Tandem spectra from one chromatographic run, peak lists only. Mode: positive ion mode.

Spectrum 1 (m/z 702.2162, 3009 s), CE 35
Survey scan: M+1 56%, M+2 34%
strong (>30%): 355.0898 370.9848 429.0043 444.8917 666.4430
medium (5-30%): 206.9607 223.1214 266.9611 281.2199 296.8912 340.9866 503.1633 519.0062 650.4474 665.4462 667.0702 683.4938 684.2691 685.2656
weak (<5%): 325.2280

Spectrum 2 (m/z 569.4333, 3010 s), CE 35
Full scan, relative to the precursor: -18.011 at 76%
strong (>30%): 338.2126 339.2179 476.3781 477.2940
medium (5-30%): 197.2107 209.2500 211.2334 429.5147 430.3248 431.4314 459.4316 550.4041 551.3478
weak (<5%): 210.2591 363.2373 371.9895 376.3663

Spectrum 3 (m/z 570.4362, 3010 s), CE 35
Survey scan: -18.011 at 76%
strong (>30%): 339.2177 340.2302 476.7521 477.5046 478.3980
medium (5-30%): 193.2317 196.1899 209.1867 211.2093 226.2506 277.3223 324.2871 338.1658 429.3746 430.3171 431.3339 432.3255 459.5005 460.4073 551.4706 552.4777 553.2845

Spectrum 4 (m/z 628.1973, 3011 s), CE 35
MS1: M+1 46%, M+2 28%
strong (>30%): 223.0723 370.9337 444.9624 592.6530
medium (5-30%): 191.1314 207.0984 355.1657 609.3769 610.2603

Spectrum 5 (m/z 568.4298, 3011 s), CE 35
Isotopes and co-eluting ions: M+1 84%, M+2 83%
strong (>30%): 338.3292 476.2603
medium (5-30%): 209.2109 337.7059 370.9819 429.4711 430.3181 550.3102
weak (<5%): 458.2938

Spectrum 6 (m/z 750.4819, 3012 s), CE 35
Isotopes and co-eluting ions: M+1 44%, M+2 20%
strong (>30%): 469.2545 494.2944 495.4114 496.3187 497.4276 609.7803 690.5651 714.7145 731.3495 732.2681
medium (5-30%): 493.3508 498.5688 521.3318 577.4300 608.2365 612.3506 635.8101 648.5988 652.4839 705.5228 715.4583 719.1525

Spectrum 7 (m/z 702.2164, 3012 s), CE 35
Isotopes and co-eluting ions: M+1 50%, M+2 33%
strong (>30%): 355.0389 371.0247 429.0249 444.9770 666.4698
medium (5-30%): 223.1488 267.1531 281.1256 297.0709 341.0657 518.6314 684.1729 685.1889
weak (<5%): 314.6900 370.4180 665.4770 683.3073

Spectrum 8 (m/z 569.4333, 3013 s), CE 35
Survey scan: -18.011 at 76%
strong (>30%): 338.1779 339.2576 476.2994 477.2817
medium (5-30%): 209.2561 324.0659 430.3503 431.3700 551.3232
weak (<5%): 197.2286 429.4198

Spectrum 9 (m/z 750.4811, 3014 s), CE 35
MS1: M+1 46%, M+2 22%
strong (>30%): 553.4045 715.3428
medium (5-30%): 461.3934 535.3732 697.3692 714.7334
weak (<5%): 731.2639

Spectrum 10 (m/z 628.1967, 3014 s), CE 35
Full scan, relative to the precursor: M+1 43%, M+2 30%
strong (>30%): 223.1633 355.0703 371.0071 444.9387 592.7958
medium (5-30%): 191.0850 207.1155 267.0433 428.9676 592.1719 608.7962 609.5673 610.3454
weak (<5%): 535.2114

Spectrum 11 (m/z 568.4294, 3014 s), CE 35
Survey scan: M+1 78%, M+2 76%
strong (>30%): 338.3708 476.2498
medium (5-30%): 197.2130 337.7699 429.4364 430.2850 550.4172
weak (<5%): 209.2586 458.3936

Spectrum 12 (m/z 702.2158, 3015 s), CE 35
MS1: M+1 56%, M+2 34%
strong (>30%): 355.1768 371.0447 429.1231 444.9918 665.9617 666.7419
medium (5-30%): 207.0964 223.1024 249.0776 267.1398 281.1541 296.9424 341.1104 462.5439 503.0372 518.8512 650.1932 683.3412 684.2634 685.3143
weak (<5%): 314.3235

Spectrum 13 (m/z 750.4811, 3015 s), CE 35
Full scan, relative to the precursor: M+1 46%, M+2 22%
strong (>30%): 437.5098 494.2034 495.4113 496.5253 522.4548 565.3690 664.3338 677.8869 705.0350 705.8289 730.6455 732.4172 733.4537
medium (5-30%): 479.2869 526.5656 589.4955 596.0734 622.3447 623.3757 687.2706 688.4205 715.1606

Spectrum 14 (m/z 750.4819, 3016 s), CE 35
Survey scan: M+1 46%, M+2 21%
strong (>30%): 553.3499 715.3273
medium (5-30%): 461.3954 535.4397 697.4223 714.6721
weak (<5%): 731.4343

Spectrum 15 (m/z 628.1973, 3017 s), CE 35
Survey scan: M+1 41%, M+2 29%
strong (>30%): 355.1033 370.9316 444.8727 592.7999
medium (5-30%): 191.0938 207.1268 223.1627 266.9875 592.0224 609.3296 610.2776
weak (<5%): 429.0677

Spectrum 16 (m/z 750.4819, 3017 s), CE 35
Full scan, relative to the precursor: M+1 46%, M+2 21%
strong (>30%): 470.5161 495.3613 496.3632 497.3591 498.8471 521.3121 640.6154 642.7646 701.3897 733.0351
medium (5-30%): 469.2961 494.4598 522.7130 579.3712 588.5848 666.6569 688.0281 704.9553 706.6807 715.0569 732.1525 733.6633

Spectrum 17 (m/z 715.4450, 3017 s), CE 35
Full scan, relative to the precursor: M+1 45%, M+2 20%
strong (>30%): 553.3680
medium (5-30%): 461.3892 535.3770 679.3974 697.3630
weak (<5%): 661.4275

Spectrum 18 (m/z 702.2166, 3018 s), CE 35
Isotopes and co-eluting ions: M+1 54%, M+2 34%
strong (>30%): 355.0786 370.9711 428.9937 444.9230 666.6359
medium (5-30%): 206.9986 223.0269 249.0906 267.1169 281.1625 297.1065 341.0471 503.0610 518.8351 650.4257 665.7954 683.3950 684.1915 684.7999 685.4160

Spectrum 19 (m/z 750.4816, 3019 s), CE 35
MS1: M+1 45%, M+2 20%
strong (>30%): 553.3451 715.5256
medium (5-30%): 461.4531 535.4150 697.3925 714.8988 731.3989 732.3593
weak (<5%): 730.5741

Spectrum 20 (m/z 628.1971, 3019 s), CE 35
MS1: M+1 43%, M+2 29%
strong (>30%): 355.0820 370.9056 444.9822 592.6536 609.3257
medium (5-30%): 207.1185 223.1522 296.9603 429.0937 610.2568
weak (<5%): 191.0622 267.1516 591.6385

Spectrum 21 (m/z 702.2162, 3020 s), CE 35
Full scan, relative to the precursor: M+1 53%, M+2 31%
strong (>30%): 355.0964 370.8770 428.9454 444.9430 666.6186
medium (5-30%): 207.1546 223.1857 267.0862 281.1651 297.0125 341.1395 518.8737 650.4363 665.6786 683.5009 684.5543 685.3190
weak (<5%): 251.0863

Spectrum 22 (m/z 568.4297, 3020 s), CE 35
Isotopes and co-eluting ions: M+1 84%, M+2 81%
strong (>30%): 338.1777 476.2291
medium (5-30%): 223.2477 429.2874 430.2581 550.4750

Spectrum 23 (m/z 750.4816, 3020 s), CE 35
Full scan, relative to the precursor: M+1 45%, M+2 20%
strong (>30%): 494.3092 495.3815 496.5477 497.3646 498.5051 715.1791 733.1448
medium (5-30%): 311.1981 355.1365 499.5181 530.4825 547.4075 615.3864 627.3975 659.4901 661.8666 664.7433 683.9267 687.4939 691.6948 705.1483 718.8786

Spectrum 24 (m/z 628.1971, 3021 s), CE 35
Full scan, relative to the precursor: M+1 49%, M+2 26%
strong (>30%): 223.1182 370.9353 444.9077 592.6581
medium (5-30%): 191.0495 207.1811 355.0920 608.8460 609.7963
weak (<5%): 296.9218

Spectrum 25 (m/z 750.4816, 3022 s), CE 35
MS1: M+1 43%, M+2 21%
strong (>30%): 469.5185 494.4974 495.3757 496.3225 497.4147 703.8808 731.2935 732.3726
medium (5-30%): 493.8458 521.3297 553.5002 568.4342 569.5877 605.1802 607.2621 621.2897 651.5220 685.5380 686.3299 704.5924 713.9495 718.7621

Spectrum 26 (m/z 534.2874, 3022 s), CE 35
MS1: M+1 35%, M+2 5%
strong (>30%): 489.1335
medium (5-30%): 293.1983 369.1241 383.1559

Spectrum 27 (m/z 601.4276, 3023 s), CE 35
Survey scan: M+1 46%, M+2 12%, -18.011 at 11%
strong (>30%): 583.3093
medium (5-30%): 221.1579 301.2263 393.3201 491.3856 508.8262 509.4663 565.4827 584.3866
weak (<5%): 375.3302

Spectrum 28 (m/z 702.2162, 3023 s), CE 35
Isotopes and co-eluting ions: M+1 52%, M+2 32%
strong (>30%): 355.1423 370.9771 429.0172 444.8998 666.4178
medium (5-30%): 207.0481 223.0868 267.1770 281.1208 297.0849 341.0902 502.9172 518.9788 665.5860 683.7050 685.1891
weak (<5%): 251.0859 682.7864

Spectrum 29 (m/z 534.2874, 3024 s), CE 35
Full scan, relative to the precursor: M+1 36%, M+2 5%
strong (>30%): 489.1301
medium (5-30%): 293.1497 369.1227 383.0930 490.1188

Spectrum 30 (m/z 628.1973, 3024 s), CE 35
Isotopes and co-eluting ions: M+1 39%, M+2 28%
strong (>30%): 223.0031 355.0374 371.0369 444.8738
medium (5-30%): 191.1341 207.0414 267.0813 591.9907 592.6448 609.1121 609.8708 610.5003

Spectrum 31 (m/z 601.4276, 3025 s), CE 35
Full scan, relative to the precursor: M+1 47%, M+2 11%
strong (>30%): 583.2985
medium (5-30%): 221.1803 301.2604 393.3279 491.4813 508.9202 509.5430 565.2968 584.3130

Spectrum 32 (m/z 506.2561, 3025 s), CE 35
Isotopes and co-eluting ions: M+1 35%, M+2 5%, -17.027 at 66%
strong (>30%): 488.9478
weak (<5%): 487.5834

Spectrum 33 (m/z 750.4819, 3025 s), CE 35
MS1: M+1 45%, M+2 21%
strong (>30%): 469.3398 493.4590 494.4027 495.4288 496.4514 497.4280 521.5075 549.2619 553.3611 588.6548 687.5034 731.0407 732.0749 732.8882
medium (5-30%): 415.3079 512.0883 514.3320 545.1374 609.5038 697.1866 713.4361 715.4692

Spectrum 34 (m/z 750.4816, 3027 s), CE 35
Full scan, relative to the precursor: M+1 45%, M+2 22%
strong (>30%): 553.3396 715.2958
medium (5-30%): 461.4987 535.3878 697.3281 714.6344
weak (<5%): 443.4514 679.3207 731.7994

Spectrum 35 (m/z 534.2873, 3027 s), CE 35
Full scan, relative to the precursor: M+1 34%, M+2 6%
strong (>30%): 489.0689
medium (5-30%): 293.1454 369.0733 383.1144

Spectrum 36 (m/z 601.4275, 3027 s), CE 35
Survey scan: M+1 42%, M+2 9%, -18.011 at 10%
strong (>30%): 583.3091
medium (5-30%): 221.1584 301.2359 393.4225 491.4955 508.7565 509.4833 565.4007 584.2670

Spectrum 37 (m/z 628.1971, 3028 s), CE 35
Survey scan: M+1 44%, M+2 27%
strong (>30%): 355.0972 370.9927 444.9387 592.7057
medium (5-30%): 207.1199 223.1342 267.0475 429.0391 609.2007 610.2740
weak (<5%): 191.1021 297.1357 375.3345 388.6621

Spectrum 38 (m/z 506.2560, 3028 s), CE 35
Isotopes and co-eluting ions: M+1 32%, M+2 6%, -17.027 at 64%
strong (>30%): 489.0343
medium (5-30%): 488.3242
weak (<5%): 487.4373

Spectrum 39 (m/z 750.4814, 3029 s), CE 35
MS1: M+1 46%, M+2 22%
strong (>30%): 553.3477 715.5038
medium (5-30%): 461.4630 535.3630 697.4254 714.8499

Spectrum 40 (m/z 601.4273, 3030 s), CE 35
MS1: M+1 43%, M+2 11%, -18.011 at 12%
strong (>30%): 583.3539
medium (5-30%): 221.1801 301.2640 393.3296 491.4344 509.3392 565.3344 582.7175 584.3445
weak (<5%): 209.1416 287.3099

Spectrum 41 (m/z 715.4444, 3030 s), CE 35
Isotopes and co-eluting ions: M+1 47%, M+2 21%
strong (>30%): 553.4047
medium (5-30%): 461.4168 535.3952 661.4872 679.4450 697.4241

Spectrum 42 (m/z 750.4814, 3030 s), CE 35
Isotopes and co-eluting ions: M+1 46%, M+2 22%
strong (>30%): 494.5938 495.3899 705.3032 733.2186
medium (5-30%): 269.7397 303.0095 352.7703 380.2985 410.0144 480.5283 496.3111 497.5590 563.2714 651.5858 659.6179 663.1105 670.1192 694.4821 697.3574 715.6497 732.4304 734.3412

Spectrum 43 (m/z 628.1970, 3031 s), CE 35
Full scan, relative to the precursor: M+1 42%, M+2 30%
strong (>30%): 355.0756 370.9316 445.0269
medium (5-30%): 207.1279 223.1135 267.0818 297.1791 592.6365 609.4032 610.3394
weak (<5%): 429.0209 591.8520

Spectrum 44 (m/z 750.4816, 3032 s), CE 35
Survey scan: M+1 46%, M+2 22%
strong (>30%): 553.3216 715.3665
medium (5-30%): 461.3806 535.3377 697.5118 714.7509

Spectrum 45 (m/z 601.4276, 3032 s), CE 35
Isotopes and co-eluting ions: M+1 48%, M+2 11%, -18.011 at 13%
strong (>30%): 583.4163
medium (5-30%): 221.1841 301.2301 375.2863 393.4043 491.4675 509.3672 565.4036 582.7532 584.3764

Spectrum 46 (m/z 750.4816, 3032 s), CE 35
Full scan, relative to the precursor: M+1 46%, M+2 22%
strong (>30%): 258.9072 494.0254 495.3911 496.3866 497.3965 498.3436 589.4051 610.6204 663.5094 701.1511 705.1509 732.6447 733.3627
medium (5-30%): 215.0186 499.7312 522.4604 569.4765 605.8027 634.1148 658.1503 664.4670 674.1094

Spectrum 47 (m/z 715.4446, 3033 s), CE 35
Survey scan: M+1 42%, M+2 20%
strong (>30%): 553.4073
medium (5-30%): 461.4733 535.4649 679.4908 697.4304
weak (<5%): 551.3956 661.3506

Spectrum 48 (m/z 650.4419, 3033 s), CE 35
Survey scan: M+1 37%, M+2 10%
strong (>30%): 184.1857
medium (5-30%): 394.3750 631.5286 632.5897

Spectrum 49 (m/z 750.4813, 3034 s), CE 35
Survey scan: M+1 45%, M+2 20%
strong (>30%): 553.3389 715.3802
medium (5-30%): 461.4285 535.3566 697.3953 714.5443 731.3356
weak (<5%): 730.5399

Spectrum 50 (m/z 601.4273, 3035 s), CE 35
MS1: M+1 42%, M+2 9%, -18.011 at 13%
strong (>30%): 583.4611
medium (5-30%): 221.1445 301.3118 393.3232 491.4610 508.7917 509.4401 565.4125 582.8268 584.3322
weak (<5%): 377.2649

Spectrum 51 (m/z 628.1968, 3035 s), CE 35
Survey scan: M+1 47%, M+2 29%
strong (>30%): 223.1961 355.1026 370.9802 445.1514
medium (5-30%): 207.1581 267.1531 281.1034 429.0368 444.4738 592.0931 592.7502 609.2621 610.1841
weak (<5%): 535.3123 564.2391

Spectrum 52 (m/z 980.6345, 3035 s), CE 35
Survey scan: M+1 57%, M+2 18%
strong (>30%): 639.5118
medium (5-30%): 337.2330 343.4043 417.7592 541.7196 547.5897 569.5976 581.3419 621.4091 683.2100 702.3674 778.3148 783.4835 801.6225 825.5295 875.8430 902.8417 906.2491 961.9328
weak (<5%): 351.3949 926.6535 963.0904

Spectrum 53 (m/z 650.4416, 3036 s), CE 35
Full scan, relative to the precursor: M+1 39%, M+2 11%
strong (>30%): 184.1095
medium (5-30%): 283.1512 631.3325 632.5078

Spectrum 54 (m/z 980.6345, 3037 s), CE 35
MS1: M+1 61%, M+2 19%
strong (>30%): 335.3267 639.4219
medium (5-30%): 547.4802 621.4604 783.4239
weak (<5%): 337.3567

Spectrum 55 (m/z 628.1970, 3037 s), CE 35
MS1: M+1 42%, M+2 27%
strong (>30%): 223.0965 355.1970 370.9647 444.9988
medium (5-30%): 191.0169 207.1364 267.1302 296.9971 429.0434 592.1739 592.8724 609.3985 610.3769

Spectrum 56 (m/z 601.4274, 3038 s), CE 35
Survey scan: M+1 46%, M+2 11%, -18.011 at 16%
strong (>30%): 583.3005
medium (5-30%): 221.1549 301.1796 393.2622 491.4218 509.5157 565.4930
weak (<5%): 508.6723 584.2402

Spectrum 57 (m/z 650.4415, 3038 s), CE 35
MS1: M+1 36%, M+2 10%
strong (>30%): 184.0973
medium (5-30%): 631.5258 632.8573
weak (<5%): 283.1834 394.3428 632.2416

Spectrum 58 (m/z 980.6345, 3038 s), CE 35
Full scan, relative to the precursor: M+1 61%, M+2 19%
strong (>30%): 336.3713 639.5417 640.4999
medium (5-30%): 335.3563 362.3766 429.3737 555.3986 558.6204 622.7766 666.6049 702.2913 784.0194 815.3600 824.0345 838.3801 893.4937 899.8197 907.5359 943.3109 944.9817 962.7969 963.6467

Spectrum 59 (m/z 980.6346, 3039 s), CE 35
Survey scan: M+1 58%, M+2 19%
strong (>30%): 335.2904 639.4113
medium (5-30%): 547.5583 621.4457 783.3345
weak (<5%): 337.3907

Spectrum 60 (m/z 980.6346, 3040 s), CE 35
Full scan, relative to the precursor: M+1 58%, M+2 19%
strong (>30%): 335.2029 336.2538 639.9272 640.6611 900.1361 935.1090 962.7354
medium (5-30%): 356.1204 371.1313 479.2567 488.4766 593.6182 599.4064 622.2952 681.3403 708.6871 762.5058 801.8229 861.8872 917.8540 921.4427 964.2073

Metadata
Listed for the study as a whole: Physcomitrium patens, blank sample
Acquired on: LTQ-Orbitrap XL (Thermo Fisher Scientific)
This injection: treatment: 18O treatment; tissue: gametophore; strain: Gransden; organism: Physcomitrium patens
Title: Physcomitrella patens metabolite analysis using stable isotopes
